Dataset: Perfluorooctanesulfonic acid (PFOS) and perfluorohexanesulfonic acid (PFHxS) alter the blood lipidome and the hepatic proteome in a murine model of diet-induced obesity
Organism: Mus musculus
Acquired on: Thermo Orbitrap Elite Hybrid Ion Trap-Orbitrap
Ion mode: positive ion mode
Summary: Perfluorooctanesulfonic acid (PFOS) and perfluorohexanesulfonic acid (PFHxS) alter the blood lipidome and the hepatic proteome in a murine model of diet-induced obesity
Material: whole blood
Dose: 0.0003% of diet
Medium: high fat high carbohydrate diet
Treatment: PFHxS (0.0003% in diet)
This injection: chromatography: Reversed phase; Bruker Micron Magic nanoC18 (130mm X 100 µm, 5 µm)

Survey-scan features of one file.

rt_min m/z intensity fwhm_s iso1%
38.87 567.050 1.0e3 25 -
38.91 502.292 1.2e4 15 23
38.91 484.282 3.8e3 15 -
38.91 524.273 3.4e3 13 -
38.91 565.087 2.1e3 86 -
38.91 812.615 1.7e3 236 -
38.91 441.239 1.6e3 11 -
38.91 359.159 1.6e3 13 -
38.91 549.056 1.5e3 194 -
38.91 354.337 9.7e2 34 -
38.91 780.551 9.4e2 27 -
38.91 571.549 8.3e2 20 -
38.91 404.944 8.1e2 39 -
38.93 590.320 1.1e3 34 -
38.93 551.331 1.1e3 11 -
38.93 355.341 7.9e2 20 -
38.97 447.099 1.6e4 135 26
38.97 399.038 2.0e3 16 -
38.97 491.084 1.8e3 10 -
38.97 401.254 1.5e3 14 -
38.97 480.213 1.4e3 15 -
38.97 493.031 1.1e3 66 -
38.97 361.031 9.9e2 17 -
38.99 568.338 1.0e4 40 32
38.99 456.121 1.6e3 48 -
39.06 360.322 3.0e3 52 -
39.06 550.328 2.6e3 44 -
39.06 413.058 2.2e3 85 -
39.06 387.290 1.4e3 40 -
39.06 438.298 1.2e3 20 -
39.09 502.328 4.5e3 49 34
39.09 542.321 1.7e3 35 -
39.09 911.236 1.1e3 28 -
39.09 367.070 8.2e2 42 -
39.14 421.233 1.8e4 12 19
39.14 399.251 1.7e4 12 17
39.14 599.114 8.8e3 16 -
39.14 520.338 7.5e3 54 31
39.14 442.011 1.1e3 31 -
39.21 365.135 4.6e3 17 -
39.21 625.390 2.9e3 15 -
39.21 489.339 1.7e3 19 -
39.21 437.326 1.4e3 35 -
39.21 361.060 1.1e3 42 -
39.21 355.458 9.9e2 46 -
39.21 383.063 9.8e2 15 -
39.21 835.603 8.1e2 20 -
39.25 445.314 3.9e3 14 -
39.25 413.266 1.2e3 21 -
39.30 401.288 7.4e3 12 23
39.30 581.364 3.0e3 14 -
39.30 479.261 2.7e3 12 -
39.30 393.298 1.2e3 25 -
39.30 517.101 9.0e2 19 -
39.34 537.339 4.1e3 13 -
39.34 357.260 3.0e3 15 -
39.34 383.128 1.6e3 17 -
39.34 483.151 1.2e3 93 -
39.38 493.313 4.8e3 14 -
39.38 402.988 1.7e3 61 -
39.38 769.555 8.3e2 15 -
39.38 859.182 8.0e2 22 -
39.38 354.748 7.4e2 11 -
39.40 449.287 4.9e3 11 -
39.40 567.324 8.8e2 17 -
39.43 405.262 4.1e3 11 -
39.43 606.136 1.3e3 94 -
39.43 427.059 1.0e3 9 -
39.43 641.068 8.2e2 26 -
39.43 774.562 7.4e2 26 -
39.45 415.087 1.0e4 9 -
39.45 742.194 7.3e3 108 66
39.45 361.234 2.5e3 11 -
39.45 396.068 2.2e3 19 -
39.45 427.068 1.4e3 13 -
39.45 355.489 1.2e3 17 -
39.45 395.119 1.2e3 22 -
39.49 355.496 1.3e3 22 -
39.53 526.328 7.8e3 53 -
39.53 383.204 6.5e3 10 -
39.53 364.261 1.1e3 93 -
39.58 355.387 1.0e3 19 -
39.58 721.592 7.4e2 20 -
39.62 397.078 8.3e3 45 22
39.62 531.117 3.9e3 223 -
39.62 621.075 1.9e3 284 55
39.62 501.086 1.0e3 32 -
39.62 564.126 9.9e2 38 -
39.62 355.412 9.9e2 34 -
39.62 553.016 9.6e2 48 -
39.62 354.717 9.5e2 35 -
39.62 413.267 9.4e2 51 -
39.62 858.184 8.7e2 23 -
39.62 499.128 8.4e2 21 -
39.67 637.107 4.3e3 135 40
39.67 531.101 8.9e2 86 -
39.67 533.114 8.5e2 32 -
39.67 537.166 7.2e2 19 -
39.72 713.106 1.2e3 129 -
39.72 457.045 1.2e3 46 -
39.72 383.243 1.1e3 22 -
39.72 476.039 9.9e2 35 -
39.72 501.107 9.8e2 82 -
39.72 728.142 9.2e2 25 -
39.72 535.006 8.0e2 11 -
39.76 471.060 6.3e3 39 -
39.76 400.342 3.5e3 102 -
39.76 426.359 3.5e3 74 -
39.76 579.291 3.1e3 9 -
39.76 457.117 9.4e2 39 -
39.80 605.135 3.2e3 144 -
39.80 719.405 2.2e3 14 -
39.80 763.430 1.7e3 20 -
39.80 779.230 8.6e2 52 -
39.80 571.549 8.3e2 29 -
39.82 355.466 1.4e3 71 -
39.82 836.217 8.3e2 30 -
39.82 915.191 7.9e2 39 -
39.82 548.094 7.7e2 46 -
39.86 631.352 2.7e3 21 -
39.86 813.521 2.4e3 28 -
39.86 675.378 2.2e3 17 -
39.86 402.358 1.6e3 67 -
39.86 830.547 1.6e3 27 -
39.86 355.443 1.1e3 44 -
39.86 455.350 8.6e2 43 -
39.91 769.493 3.6e3 16 -
39.91 587.326 1.7e3 21 -
39.91 786.519 1.6e3 27 -
39.91 742.492 1.6e3 16 -
39.91 513.107 1.2e3 40 -
39.97 367.992 1.8e4 84 18
39.97 725.466 3.1e3 17 -
39.97 703.422 2.5e3 19 -
39.97 747.449 2.4e3 14 31
39.97 681.440 1.9e3 16 -
39.97 681.134 1.1e3 105 -
39.97 355.330 1.1e3 37 -
40.03 659.396 1.8e3 16 -
40.03 547.093 1.8e3 238 -
40.03 367.300 1.2e3 36 -
40.03 414.091 1.1e3 17 -
40.08 409.115 1.5e4 63 20
40.08 355.451 7.9e2 27 -
40.12 354.347 9.4e2 18 -
40.12 485.360 7.0e2 18 -
40.17 355.510 1.0e3 23 -
40.17 355.497 8.5e2 35 -
40.21 663.427 1.9e3 10 -
40.21 707.454 1.2e3 13 -
40.21 354.726 1.0e3 14 -
40.24 575.411 9.4e2 22 -
40.24 1043.264 9.2e2 26 -
40.24 414.057 8.2e2 16 -
40.27 369.122 8.3e3 55 -
40.27 471.097 4.4e3 29 33
40.27 619.401 2.0e3 7 -
40.27 354.651 1.2e3 26 -
40.27 354.684 1.1e3 27 -
40.27 839.173 9.0e2 46 -
40.27 807.571 8.2e2 12 -
40.27 530.139 8.0e2 41 -
40.27 508.084 7.8e2 39 -
40.27 1224.341 7.8e2 23 -
40.29 575.375 1.9e3 15 -
40.29 626.037 1.1e3 101 -
40.29 367.336 9.1e2 59 -
40.29 595.583 6.4e2 43 -
40.35 531.348 1.9e3 11 -
40.35 727.458 1.3e3 9 -
40.35 354.705 1.2e3 15 -
40.35 604.404 1.2e3 11 -
40.35 705.476 1.1e3 9 -
40.35 560.377 1.1e3 8 -
40.35 565.565 8.1e2 19 -
40.38 443.298 1.7e3 9 -
40.38 355.323 1.2e3 17 -
40.38 355.356 8.1e2 24 -
40.40 521.117 1.7e4 14 40
40.40 683.433 2.6e3 18 -
40.40 399.272 1.6e3 11 -
40.40 434.087 1.2e3 37 -
40.40 493.031 9.3e2 37 -
40.40 355.404 9.2e2 36 -
40.45 593.156 1.5e4 57 43
40.45 707.167 1.5e4 82 57
40.45 765.154 1.4e4 198 51
40.45 850.249 1.4e4 90 64
40.45 505.086 1.4e4 266 42
40.45 741.193 1.4e4 82 -
40.45 855.205 1.3e4 88 61
40.45 373.103 1.3e4 141 -
40.45 565.071 1.1e4 92 -
40.45 579.104 9.7e3 179 43
40.45 667.174 9.3e3 51 55
40.45 492.052 9.1e3 92 -
40.45 651.143 8.9e3 65 44
40.45 799.181 8.3e3 62 65
40.45 702.212 7.6e3 84 57
40.45 999.288 7.6e3 38 -
40.45 595.379 7.3e3 12 34
40.45 595.135 7.2e3 47 -
40.45 419.995 7.0e3 205 -
40.45 453.140 6.8e3 39 19
40.45 781.186 6.3e3 204 59
40.45 369.352 6.2e3 90 -
40.45 832.239 5.8e3 94 -
40.45 653.123 5.6e3 83 43
40.45 1072.306 5.0e3 44 99
40.45 420.992 5.0e3 207 -
40.45 776.230 4.8e3 206 78
40.45 1146.324 4.8e3 57 98
40.45 491.035 4.7e3 84 -
40.45 432.068 4.6e3 24 -
40.45 925.269 4.3e3 34 48
40.45 565.052 4.0e3 263 55
40.45 725.162 3.8e3 65 45
40.45 908.237 3.8e3 34 73
40.45 608.987 3.8e3 94 -
40.45 924.268 3.6e3 92 -
40.45 834.238 3.4e3 41 -
40.45 369.989 3.1e3 84 -
40.45 493.048 3.1e3 253 -
40.45 433.065 3.0e3 94 -
40.45 1220.343 3.0e3 44 -
40.45 634.451 2.9e3 14 -
40.45 639.071 2.9e3 94 175
40.45 697.058 2.9e3 90 -
40.45 433.255 2.9e3 14 -
40.45 617.424 2.9e3 10 -
40.45 590.425 2.8e3 12 -
40.45 639.627 2.8e3 88 -
40.45 1077.260 2.7e3 49 97
40.45 625.037 2.7e3 207 -
40.45 597.132 2.7e3 37 -
40.45 573.398 2.7e3 14 -
40.45 640.071 2.7e3 59 64
40.45 552.018 2.6e3 206 75
40.45 1153.279 2.4e3 82 52
40.45 507.065 2.4e3 168 -
40.45 546.398 2.3e3 13 -
40.45 529.372 2.2e3 14 -
40.45 457.083 2.2e3 94 -
40.45 713.090 2.1e3 34 -
40.45 930.224 2.1e3 99 86
40.45 1150.323 2.1e3 25 -
40.45 640.631 2.0e3 51 -
40.45 370.121 1.9e3 47 -
40.45 1002.285 1.6e3 86 -
40.45 913.192 1.6e3 156 -
40.45 914.193 1.5e3 128 54
40.45 694.440 1.5e3 27 -
40.45 415.357 1.4e3 307 -
40.45 493.014 1.4e3 19 -
40.45 353.267 1.4e3 22 -
40.45 354.675 1.4e3 67 -
40.45 581.084 1.3e3 61 -
40.45 610.985 1.3e3 167 -
40.45 728.142 1.2e3 69 -
40.45 355.388 1.2e3 19 -
40.45 442.011 1.1e3 67 -
40.45 1023.237 1.0e3 46 -
40.45 543.099 1.0e3 27 -
40.52 551.354 6.6e3 17 30
40.52 507.328 6.5e3 20 29
40.52 485.347 1.5e3 17 -
40.52 355.505 1.0e3 25 -
40.57 419.277 8.6e3 19 27
40.57 463.302 7.6e3 19 25
40.57 441.321 1.5e3 30 -
40.57 355.528 7.9e2 38 -
40.61 425.216 5.9e3 11 -
40.61 375.251 4.0e3 19 -
40.66 596.136 2.8e3 47 -
40.71 355.536 1.6e3 34 -
40.71 354.604 1.1e3 33 -
40.71 684.007 7.4e2 23 -
40.71 355.575 7.4e2 36 -
40.76 354.699 1.1e3 21 -
40.76 980.276 7.3e2 23 -
40.82 389.305 1.2e3 32 -
40.82 354.636 1.0e3 44 -
40.82 381.261 9.8e2 26 -
40.89 383.141 1.4e4 14 -
40.89 525.180 7.2e2 33 -
40.95 355.585 8.2e2 29 -
40.95 411.133 7.0e2 24 -
40.99 355.495 9.6e2 17 -
40.99 355.565 8.1e2 34 -
40.99 355.591 7.3e2 15 -
41.01 354.804 1.9e3 38 -
41.01 355.407 8.3e2 36 -
41.03 355.533 1.4e3 17 -
41.03 354.684 1.1e3 34 -
41.06 354.628 8.7e2 26 -
41.11 354.572 1.1e3 20 -
41.11 354.586 1.0e3 33 -
41.14 355.431 9.5e2 8 -
41.14 479.384 8.3e2 8 -
41.22 562.128 1.3e4 20 30
41.22 469.081 9.7e3 20 27
41.22 353.267 5.0e3 12 -
41.22 399.308 4.2e3 28 -
41.22 355.458 3.9e3 26 -
41.22 355.596 3.5e3 28 33
41.22 354.687 2.2e3 42 -
41.22 354.721 2.0e3 28 -
41.22 355.511 2.0e3 63 -
41.22 409.115 1.8e3 78 -
41.29 725.162 1.8e4 14 65
41.29 832.239 1.6e4 14 58
41.29 707.167 1.5e4 22 54
41.29 419.995 1.4e4 26 -
41.29 1146.324 1.4e4 14 98
41.29 653.123 1.4e4 18 -
41.29 554.174 1.4e4 18 36
41.29 1003.242 1.3e4 14 89
41.29 734.568 1.2e4 14 34
41.29 765.155 1.2e4 14 61
41.29 709.147 1.1e4 16 60
41.29 1072.305 1.1e4 14 103
41.29 924.268 1.1e4 14 73
41.29 639.071 1.1e4 18 46
41.29 1221.343 1.0e4 14 82
41.29 654.123 1.0e4 14 45
41.29 521.117 9.5e3 18 35
41.29 1021.237 9.2e3 14 96
41.29 711.111 9.0e3 14 59
41.29 1096.256 8.6e3 14 70
41.29 908.236 8.5e3 14 84
41.29 639.088 8.5e3 22 -
41.29 1152.281 8.1e3 14 80
41.29 697.058 8.1e3 22 52
41.29 776.230 8.0e3 14 68
41.29 810.599 7.9e3 14 44
41.29 702.212 7.6e3 18 71
41.29 781.186 7.3e3 14 67
41.29 1220.343 7.2e3 14 -
41.29 520.338 7.1e3 18 -
41.29 782.568 6.8e3 22 43
41.29 713.090 6.8e3 14 69
41.29 1151.278 6.7e3 14 -
41.29 727.142 6.7e3 18 64
41.29 906.257 6.4e3 22 77
41.29 544.338 6.0e3 18 50
41.29 1095.255 5.8e3 22 -
41.29 786.599 5.5e3 25 74
41.29 930.224 5.4e3 14 49
41.29 1335.343 5.2e3 16 -
41.29 1077.260 5.1e3 14 97
41.29 929.223 5.0e3 14 -
41.29 758.568 5.0e3 22 56
41.29 639.627 4.9e3 78 60
41.29 443.334 4.8e3 28 34
41.29 784.584 4.8e3 14 50
41.29 746.604 4.7e3 22 44
41.29 433.047 4.6e3 22 -
41.29 801.160 4.6e3 22 -
41.29 361.031 4.5e3 25 -
41.29 711.126 4.2e3 14 -
41.29 1225.298 4.0e3 22 120
41.29 1023.215 4.0e3 14 68
41.29 876.178 3.9e3 18 74
41.29 1170.275 3.8e3 13 84
41.29 732.553 3.8e3 14 -
41.29 834.218 3.8e3 18 -
41.29 1334.343 3.7e3 17 -
41.29 487.359 3.4e3 20 -
41.29 970.245 3.4e3 26 -
41.29 771.078 3.3e3 26 -
41.29 626.038 3.3e3 18 -
41.29 442.011 3.3e3 22 -
41.29 363.022 3.2e3 22 -
41.29 545.078 3.1e3 22 -
41.29 875.178 3.1e3 10 -
41.29 531.385 3.1e3 22 -
41.29 605.135 3.0e3 20 -
41.29 808.583 3.0e3 30 -
41.29 536.164 2.9e3 14 -
41.29 783.165 2.8e3 14 -
41.29 610.985 2.8e3 26 -
41.29 753.611 2.8e3 18 -
41.29 575.412 2.6e3 18 -
41.29 529.137 2.6e3 18 -
41.29 625.019 2.5e3 25 -
41.29 622.407 2.5e3 22 -
41.29 355.601 2.5e3 26 -
41.29 913.192 2.4e3 25 -
41.29 507.065 2.4e3 22 -
41.29 1229.298 2.4e3 22 -
41.29 981.278 2.3e3 14 -
41.29 531.102 2.2e3 26 -
41.29 493.013 2.2e3 32 -
41.29 980.276 2.1e3 25 -
41.29 593.597 2.0e3 72 -
41.29 582.101 1.9e3 30 -
41.29 619.438 1.9e3 16 -
41.29 679.154 1.8e3 37 -
41.29 603.156 1.8e3 33 -
41.29 458.971 1.5e3 28 -
